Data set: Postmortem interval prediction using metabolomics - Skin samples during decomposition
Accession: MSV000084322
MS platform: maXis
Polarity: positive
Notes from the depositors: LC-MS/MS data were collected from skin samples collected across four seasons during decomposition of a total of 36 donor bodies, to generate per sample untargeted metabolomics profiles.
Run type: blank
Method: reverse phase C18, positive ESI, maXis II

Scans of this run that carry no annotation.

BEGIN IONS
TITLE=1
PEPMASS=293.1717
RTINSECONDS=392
95.087 90
141.107 56
149.092 66
229.199 63
258.794 67
275.113 100
275.206 188
287.114 66
291.192 61
293.171 999
END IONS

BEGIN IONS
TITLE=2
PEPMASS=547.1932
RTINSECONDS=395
185.011 36
233.079 133
261.097 50
266.077 61
279.166 72
315.112 68
325.115 45
325.185 52
329.217 59
331.095 87
337.104 999
338.105 371
339.107 119
417.075 58
434.170 69
453.945 46
501.836 65
506.980 43
END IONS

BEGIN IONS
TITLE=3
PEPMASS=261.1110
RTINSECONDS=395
128.941 29
261.111 999
END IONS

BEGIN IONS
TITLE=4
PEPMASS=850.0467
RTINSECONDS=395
251.893 70
278.897 70
319.920 71
337.113 100
364.970 90
523.963 66
543.944 124
675.963 84
675.989 118
807.531 63
807.819 88
807.858 102
807.959 570
808.008 999
808.958 175
809.008 235
814.118 74
850.044 235
END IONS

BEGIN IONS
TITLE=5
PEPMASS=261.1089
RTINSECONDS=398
99.043 95
157.027 107
261.106 999
END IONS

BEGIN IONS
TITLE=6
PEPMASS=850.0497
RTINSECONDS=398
227.920 126
276.922 86
277.914 75
339.953 122
359.959 92
383.161 89
431.970 90
438.142 79
502.922 80
563.972 129
635.935 111
675.952 174
807.763 89
807.890 276
808.010 999
808.945 123
809.006 400
850.058 573
END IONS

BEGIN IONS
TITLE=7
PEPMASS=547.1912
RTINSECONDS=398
178.992 38
211.089 50
224.119 27
233.077 285
234.081 25
255.148 42
337.038 73
337.102 999
338.109 183
339.108 57
344.818 34
365.133 39
366.149 29
435.367 29
545.361 26
END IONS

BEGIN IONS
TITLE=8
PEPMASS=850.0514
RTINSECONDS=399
237.979 64
245.934 60
247.921 92
249.902 68
337.203 82
359.978 65
471.930 62
523.944 68
541.275 81
675.930 75
675.975 191
695.980 107
730.231 63
807.892 186
808.003 999
808.989 153
809.985 91
850.050 342
END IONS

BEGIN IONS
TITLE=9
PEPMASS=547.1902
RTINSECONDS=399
115.963 66
194.929 94
233.074 209
234.074 90
270.853 70
317.279 57
319.950 78
336.966 99
337.101 999
337.194 97
338.094 261
346.016 40
374.213 64
465.319 59
491.162 83
502.910 43
523.317 61
545.217 52
END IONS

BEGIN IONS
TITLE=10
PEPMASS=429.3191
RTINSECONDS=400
195.000 100
199.094 80
211.098 86
227.112 109
252.183 93
270.070 97
289.053 122
323.216 142
327.176 137
336.921 91
337.213 111
369.159 77
373.107 80
391.229 87
407.066 80
427.092 87
427.287 84
429.318 999
END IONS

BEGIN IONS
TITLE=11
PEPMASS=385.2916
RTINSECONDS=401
240.133 44
323.170 24
326.015 65
368.166 57
381.966 17
383.279 73
383.302 46
385.290 999
END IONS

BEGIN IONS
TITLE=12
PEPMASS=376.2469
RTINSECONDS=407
102.089 304
105.034 255
133.091 369
149.059 999
161.154 168
172.040 239
195.124 570
263.123 196
330.213 272
335.178 212
336.185 201
337.109 261
337.208 239
343.181 185
353.196 65
355.161 391
359.992 163
END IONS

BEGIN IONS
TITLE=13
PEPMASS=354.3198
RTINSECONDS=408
97.045 174
99.055 168
114.082 165
167.099 263
183.089 155
233.064 155
235.118 200
256.061 168
311.156 197
313.295 171
331.210 171
331.266 346
331.300 999
332.206 159
332.311 330
335.093 162
351.297 159
354.320 888
END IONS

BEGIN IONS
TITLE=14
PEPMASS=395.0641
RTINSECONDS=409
80.967 55
139.076 196
149.024 155
331.209 219
332.258 91
337.048 474
337.106 999
338.106 743
377.324 187
393.203 224
393.299 652
END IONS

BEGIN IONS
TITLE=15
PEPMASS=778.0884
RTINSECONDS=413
160.992 162
265.028 123
317.955 173
337.047 130
365.141 278
407.036 144
407.199 119
417.058 112
462.155 188
469.959 170
525.174 144
561.946 126
629.026 123
635.338 137
693.988 999
695.006 296
716.300 202
736.028 314
END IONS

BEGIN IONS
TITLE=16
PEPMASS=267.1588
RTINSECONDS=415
95.084 999
211.029 694
236.127 242
END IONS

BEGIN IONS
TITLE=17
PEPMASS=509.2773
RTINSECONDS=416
160.928 301
181.140 182
211.147 363
233.006 307
233.082 454
261.103 279
267.041 356
277.052 266
291.025 258
293.034 314
322.736 307
337.108 999
337.183 335
338.045 273
376.946 335
448.229 419
449.985 224
507.232 273
END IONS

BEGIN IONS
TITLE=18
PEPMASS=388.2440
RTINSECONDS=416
123.117 87
149.053 39
167.033 39
167.102 45
176.065 53
194.115 69
197.005 46
212.128 85
214.112 60
237.293 39
239.856 24
241.182 52
276.123 110
295.196 57
335.222 45
385.932 23
386.298 31
388.239 999
END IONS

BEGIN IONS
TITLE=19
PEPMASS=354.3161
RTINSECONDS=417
131.091 185
153.099 47
193.184 163
201.125 154
224.101 145
236.958 91
251.241 126
263.226 104
293.149 122
313.292 189
329.272 129
331.303 999
335.296 138
349.220 154
349.307 145
352.212 97
END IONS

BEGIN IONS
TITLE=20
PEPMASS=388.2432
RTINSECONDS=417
194.116 168
195.102 161
197.005 200
212.121 47
216.936 157
224.062 306
233.111 141
276.123 208
320.138 133
339.225 157
388.246 999
END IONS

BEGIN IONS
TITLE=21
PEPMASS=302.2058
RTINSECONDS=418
168.097 82
174.013 93
180.932 54
215.062 79
283.990 163
302.203 999
END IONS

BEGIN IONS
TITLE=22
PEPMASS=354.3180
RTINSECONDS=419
117.062 219
143.093 210
167.177 219
171.058 287
199.015 224
247.205 155
296.277 292
303.182 310
313.234 182
313.282 201
329.245 292
330.147 219
331.302 999
332.306 269
336.198 306
349.258 233
349.333 187
354.314 753
END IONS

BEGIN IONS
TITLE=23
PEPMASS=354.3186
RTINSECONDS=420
97.096 139
99.063 438
113.078 183
113.131 251
131.093 418
167.001 159
168.186 287
245.204 195
295.274 195
313.261 279
313.294 243
314.292 187
331.311 999
332.283 374
332.309 446
333.281 207
349.309 318
354.318 808
END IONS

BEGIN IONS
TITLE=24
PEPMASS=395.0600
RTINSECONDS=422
107.062 145
265.012 123
307.149 143
331.197 87
332.750 101
337.000 78
337.103 999
337.852 34
338.106 160
339.098 106
352.166 73
353.181 109
372.244 92
393.279 78
END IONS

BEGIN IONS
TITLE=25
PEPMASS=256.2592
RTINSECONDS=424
97.096 60
119.069 29
125.097 68
177.144 69
221.198 77
237.080 83
237.194 59
240.222 17
256.258 999
END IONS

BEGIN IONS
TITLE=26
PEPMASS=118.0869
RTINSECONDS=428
91.048 152
118.086 999
END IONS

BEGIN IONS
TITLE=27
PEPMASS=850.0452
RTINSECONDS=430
236.953 97
299.896 134
337.086 105
339.956 118
536.385 96
543.968 81
563.955 128
655.934 105
675.877 83
675.938 104
675.988 79
676.011 105
676.963 129
807.823 82
807.891 179
808.009 999
809.009 175
850.038 423
END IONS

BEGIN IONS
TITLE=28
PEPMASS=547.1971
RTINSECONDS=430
179.005 92
233.097 121
236.944 52
261.117 61
314.975 48
337.057 111
337.106 999
338.093 124
339.212 45
340.092 41
413.284 49
433.940 25
454.901 24
545.357 65
END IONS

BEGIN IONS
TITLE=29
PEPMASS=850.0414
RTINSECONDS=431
155.001 102
245.949 96
298.922 90
299.931 99
320.934 109
331.299 83
353.206 83
473.960 107
520.220 92
535.214 88
543.937 127
563.970 156
675.962 172
676.005 136
807.879 222
807.995 999
808.966 139
809.004 329
END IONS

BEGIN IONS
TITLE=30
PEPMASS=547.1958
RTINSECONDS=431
219.107 67
233.036 47
233.077 367
234.079 84
249.138 84
313.174 57
337.006 40
337.103 999
338.028 40
338.102 218
365.104 55
392.867 55
447.295 41
487.215 27
END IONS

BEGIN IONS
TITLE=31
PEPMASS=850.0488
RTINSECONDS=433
164.963 90
238.178 106
245.932 100
359.934 100
365.138 84
371.080 91
413.930 113
431.944 111
451.935 88
563.971 91
636.001 97
675.951 151
675.989 111
717.416 84
807.823 111
807.998 999
808.128 104
809.011 188
END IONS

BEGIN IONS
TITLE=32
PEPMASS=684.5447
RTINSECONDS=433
202.143 165
263.881 159
313.185 152
337.110 390
339.087 197
340.088 162
353.185 308
353.261 999
354.232 308
354.271 377
355.027 219
365.135 181
366.078 184
366.131 568
367.113 355
367.142 317
462.795 212
659.026 159
END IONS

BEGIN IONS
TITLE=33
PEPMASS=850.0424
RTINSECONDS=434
248.921 87
300.922 74
314.939 67
320.923 89
337.094 131
359.958 68
387.216 58
410.854 76
439.958 90
543.967 84
563.954 95
634.441 61
655.974 63
675.997 119
808.004 999
808.920 82
808.960 128
809.025 100
END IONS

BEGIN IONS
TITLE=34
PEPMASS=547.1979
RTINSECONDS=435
167.030 103
233.080 234
237.204 120
246.082 76
297.879 55
300.931 65
305.142 81
326.009 138
337.100 999
338.042 116
338.111 205
339.074 72
339.110 120
341.771 52
478.288 76
478.405 66
487.075 61
545.423 81
END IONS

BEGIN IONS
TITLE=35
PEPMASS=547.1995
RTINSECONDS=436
115.950 75
151.978 71
233.078 143
235.083 71
251.097 75
276.917 52
331.298 56
337.104 999
338.113 128
338.290 68
339.115 94
365.123 219
366.124 57
415.218 54
435.011 66
462.964 72
526.987 64
545.346 49
END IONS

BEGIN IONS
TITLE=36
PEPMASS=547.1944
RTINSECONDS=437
112.958 49
233.043 64
233.082 242
234.080 106
285.060 75
311.194 49
334.252 100
337.105 999
338.101 69
365.137 119
400.046 72
433.077 42
488.299 47
512.215 72
527.367 57
544.742 57
545.249 72
545.372 52
END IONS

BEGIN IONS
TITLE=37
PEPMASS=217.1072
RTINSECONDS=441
91.075 46
105.034 259
177.069 195
217.104 999
END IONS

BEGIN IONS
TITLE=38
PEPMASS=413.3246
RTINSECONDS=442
283.022 999
END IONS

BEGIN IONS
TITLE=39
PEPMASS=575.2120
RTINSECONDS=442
205.086 92
223.222 75
227.057 143
233.070 153
261.108 282
262.100 111
263.102 121
293.205 87
306.094 83
331.203 83
337.071 85
337.105 362
338.106 92
365.137 999
366.143 266
370.964 87
407.057 85
573.316 90
END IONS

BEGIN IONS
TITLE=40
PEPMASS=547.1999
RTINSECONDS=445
163.109 166
215.165 83
217.088 120
233.083 233
234.084 102
267.126 177
268.114 100
283.021 102
323.170 124
324.173 83
337.097 999
338.050 132
338.109 395
401.741 103
415.171 139
471.243 111
527.280 77
545.309 107
END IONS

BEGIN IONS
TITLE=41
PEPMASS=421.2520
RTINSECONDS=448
180.973 181
187.144 181
199.009 212
249.098 131
293.112 119
294.117 162
337.108 169
343.171 103
356.204 134
365.150 190
366.115 159
419.189 131
421.258 999
END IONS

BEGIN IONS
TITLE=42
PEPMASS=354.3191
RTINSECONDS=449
98.107 88
99.067 85
117.072 200
131.086 112
145.107 141
163.114 80
226.897 76
242.913 78
310.331 76
313.272 136
313.303 83
331.302 765
332.306 351
335.323 77
343.207 99
349.306 101
350.321 112
354.319 999
END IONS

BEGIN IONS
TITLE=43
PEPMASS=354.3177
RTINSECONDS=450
98.984 114
117.042 107
117.070 140
153.094 106
218.023 69
222.025 71
272.239 102
295.267 64
313.284 300
319.056 123
329.290 74
331.297 790
332.315 102
349.286 69
350.279 81
352.193 93
352.269 80
354.317 999
END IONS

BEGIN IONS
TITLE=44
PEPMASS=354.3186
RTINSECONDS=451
87.026 135
97.102 130
103.060 147
113.077 344
117.071 154
147.079 123
158.960 152
189.125 123
213.152 123
245.211 145
295.276 157
313.246 169
313.287 358
331.232 157
331.275 349
331.304 776
332.305 524
354.317 999
END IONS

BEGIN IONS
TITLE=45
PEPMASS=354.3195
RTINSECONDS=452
97.090 140
99.060 113
113.064 117
205.163 113
219.018 152
226.198 109
245.232 101
267.242 107
285.257 107
313.005 97
313.288 430
324.998 103
331.299 954
332.220 119
332.307 325
333.249 136
351.306 111
354.321 999
END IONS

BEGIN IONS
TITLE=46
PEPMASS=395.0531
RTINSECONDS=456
118.972 74
189.007 85
198.994 114
235.228 143
281.116 116
309.130 119
313.155 90
337.068 344
337.101 999
338.036 159
338.175 87
349.175 98
353.268 82
354.014 108
357.214 119
372.206 114
393.161 124
393.282 338
END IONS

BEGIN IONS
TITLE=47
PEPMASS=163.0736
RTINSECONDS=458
105.035 467
163.077 999
END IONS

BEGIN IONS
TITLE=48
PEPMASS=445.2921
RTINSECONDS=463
241.163 95
277.017 107
277.108 129
331.314 150
337.101 104
338.106 104
389.053 135
390.244 132
428.378 110
429.289 110
443.228 172
443.335 199
445.294 999
END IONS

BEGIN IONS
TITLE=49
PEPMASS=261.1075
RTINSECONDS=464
261.076 205
261.114 999
261.167 40
END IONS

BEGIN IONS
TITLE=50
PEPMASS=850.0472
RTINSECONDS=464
177.985 113
271.936 115
337.103 370
451.951 155
491.039 111
533.759 113
543.955 111
566.938 121
608.973 131
635.948 113
635.997 111
675.970 165
807.880 151
807.919 197
807.994 999
808.075 133
809.015 177
850.046 626
END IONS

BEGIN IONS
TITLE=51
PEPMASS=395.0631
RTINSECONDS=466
162.968 144
171.968 135
279.237 80
334.802 152
336.943 203
337.054 220
337.099 999
338.101 152
339.180 212
349.193 161
353.284 135
359.088 85
368.185 178
370.050 135
393.245 169
393.288 555
END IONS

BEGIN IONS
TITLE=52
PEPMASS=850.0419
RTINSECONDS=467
193.994 115
198.191 115
245.923 98
247.913 127
248.903 221
337.105 359
445.925 104
471.953 121
505.296 106
520.909 108
591.409 108
675.971 148
676.009 113
807.922 440
807.993 999
808.974 219
809.971 156
850.038 492
END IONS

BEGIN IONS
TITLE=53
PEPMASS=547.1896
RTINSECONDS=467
180.109 91
233.076 99
234.135 24
287.027 60
319.231 28
331.192 56
337.022 41
337.049 62
337.095 999
338.039 137
338.095 264
365.134 31
378.204 50
381.192 57
545.323 37
END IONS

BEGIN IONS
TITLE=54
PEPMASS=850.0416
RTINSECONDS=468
173.988 78
179.063 84
219.179 78
248.897 93
339.947 86
350.968 81
403.182 89
419.984 92
543.977 158
655.946 81
674.511 81
675.933 92
807.782 104
807.881 154
807.958 594
808.008 999
809.006 289
850.033 443
END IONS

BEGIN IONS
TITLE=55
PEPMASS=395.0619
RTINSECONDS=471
169.110 109
337.107 999
338.091 187
353.228 173
353.291 282
393.229 124
393.299 318
393.334 131
END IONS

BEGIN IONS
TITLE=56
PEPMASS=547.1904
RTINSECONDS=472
200.074 87
229.929 153
233.075 370
322.166 84
337.027 146
337.099 999
338.058 73
338.101 135
339.086 91
339.175 89
339.717 68
365.126 178
373.241 91
378.231 94
481.062 112
493.240 68
545.382 146
545.434 78
END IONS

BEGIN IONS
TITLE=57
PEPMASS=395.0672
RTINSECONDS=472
159.121 95
161.057 144
205.823 40
326.098 141
336.998 190
337.049 115
337.109 999
338.119 32
340.001 104
343.176 86
348.206 98
353.288 69
372.215 115
393.206 81
393.279 95
END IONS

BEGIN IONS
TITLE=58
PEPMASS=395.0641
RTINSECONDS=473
80.948 219
140.972 105
149.028 100
184.936 90
209.079 97
217.036 124
227.199 148
327.041 63
327.147 63
335.993 126
337.100 999
338.094 185
353.277 170
373.173 83
393.173 95
393.223 105
393.271 165
393.304 199
END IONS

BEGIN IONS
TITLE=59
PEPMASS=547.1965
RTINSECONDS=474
225.116 86
231.855 27
233.069 129
239.128 54
337.057 140
337.102 999
338.096 188
338.112 201
338.252 34
340.118 72
365.149 72
379.130 68
544.344 38
END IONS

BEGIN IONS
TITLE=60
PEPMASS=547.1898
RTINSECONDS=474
197.057 65
229.913 48
233.080 107
234.044 65
267.921 105
282.895 53
289.703 64
307.168 68
323.124 94
337.032 48
337.106 999
338.110 165
367.082 52
372.121 102
403.919 37
414.305 42
439.246 72
END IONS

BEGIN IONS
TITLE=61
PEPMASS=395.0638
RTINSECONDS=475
82.906 72
136.034 85
197.068 65
227.211 104
255.194 82
263.119 115
313.160 126
328.181 65
334.282 115
337.103 999
338.098 221
339.109 87
353.294 122
354.279 98
355.273 78
393.224 113
393.264 117
393.301 263
END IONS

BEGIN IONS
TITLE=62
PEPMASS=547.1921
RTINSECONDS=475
233.045 83
233.077 250
234.086 241
235.093 233
267.017 225
272.047 162
272.981 166
336.822 117
337.054 175
337.102 999
337.360 104
338.113 737
339.090 300
348.908 158
365.127 233
406.974 137
433.120 83
527.007 67
END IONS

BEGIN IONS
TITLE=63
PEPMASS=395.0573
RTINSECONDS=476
83.061 211
233.172 182
281.176 114
298.272 130
327.224 107
337.034 178
337.080 811
337.103 999
338.102 149
338.122 165
355.173 130
359.152 143
375.359 114
378.229 191
393.129 107
393.195 188
393.247 188
393.296 130
END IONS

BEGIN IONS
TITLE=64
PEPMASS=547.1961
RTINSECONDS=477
115.971 116
131.000 75
191.055 54
233.068 254
235.168 23
294.899 79
310.042 70
322.158 56
337.051 42
337.104 999
338.059 89
338.100 204
348.295 61
351.073 77
365.126 51
510.786 38
527.969 89
545.187 75
END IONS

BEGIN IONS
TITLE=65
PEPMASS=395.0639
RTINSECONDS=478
83.057 144
125.102 59
183.039 131
187.153 163
253.094 134
331.128 121
333.153 88
337.046 222
337.101 999
337.186 46
338.101 271
353.277 163
354.278 140
377.312 65
390.180 104
392.926 104
393.264 108
393.298 180
END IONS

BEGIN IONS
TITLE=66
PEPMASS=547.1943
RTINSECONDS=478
220.928 71
233.074 123
254.113 61
256.972 128
259.110 85
296.910 99
337.096 999
338.081 231
338.119 385
365.127 118
433.182 68
509.280 85
516.864 175
525.013 106
END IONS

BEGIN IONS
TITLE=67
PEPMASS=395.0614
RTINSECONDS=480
145.066 84
162.123 148
174.994 62
196.829 104
213.027 81
300.803 32
337.107 999
338.091 128
352.856 202
354.265 106
365.206 96
393.252 84
393.298 380
END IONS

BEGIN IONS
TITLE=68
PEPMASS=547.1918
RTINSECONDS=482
95.080 67
152.042 97
231.091 76
233.077 159
233.162 59
234.085 80
290.960 56
293.024 97
337.108 999
337.150 105
338.088 99
346.945 29
365.140 118
458.091 62
462.957 50
545.278 46
END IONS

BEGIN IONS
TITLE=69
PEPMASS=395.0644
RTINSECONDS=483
83.065 116
151.092 132
173.131 135
220.040 120
256.999 99
281.163 176
336.167 142
337.052 171
337.105 999
338.054 221
338.110 255
353.289 113
354.270 89
389.138 63
393.188 60
393.246 169
393.272 224
393.302 104
END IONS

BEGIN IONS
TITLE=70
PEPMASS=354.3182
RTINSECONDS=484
100.068 293
113.081 160
117.067 204
120.044 208
121.067 186
131.093 345
145.110 252
149.118 212
153.146 178
175.008 171
268.264 182
313.207 215
313.293 768
314.274 267
331.301 999
332.296 642
349.306 408
350.319 215
END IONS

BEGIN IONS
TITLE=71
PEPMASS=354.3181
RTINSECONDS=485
99.063 175
107.056 85
116.054 123
129.074 90
141.107 96
147.085 180
241.068 76
313.263 128
313.290 179
314.292 130
315.286 185
331.121 77
331.302 999
332.304 352
349.315 213
352.080 100
352.130 103
354.319 754
END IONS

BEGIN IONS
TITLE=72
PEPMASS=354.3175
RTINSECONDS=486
95.020 181
99.065 274
100.053 311
117.065 240
129.070 185
170.218 189
293.158 170
313.292 181
314.283 192
315.272 166
315.298 403
331.228 215
331.265 278
331.307 584
332.284 278
332.311 326
338.342 163
354.318 999
END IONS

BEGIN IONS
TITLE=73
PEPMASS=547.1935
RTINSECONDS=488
163.112 85
233.086 149
252.889 121
265.030 65
337.057 196
337.102 999
338.110 236
339.086 67
339.114 101
340.127 133
354.999 99
365.138 101
395.218 63
433.922 93
493.280 61
511.948 73
544.339 67
545.353 83
END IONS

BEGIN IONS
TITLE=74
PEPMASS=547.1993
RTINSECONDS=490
160.979 73
233.081 314
247.930 78
267.997 67
279.049 73
328.214 66
337.106 999
338.040 102
338.080 129
338.111 230
340.016 97
355.011 77
387.306 62
396.367 71
481.006 47
510.973 57
529.495 49
544.356 117
END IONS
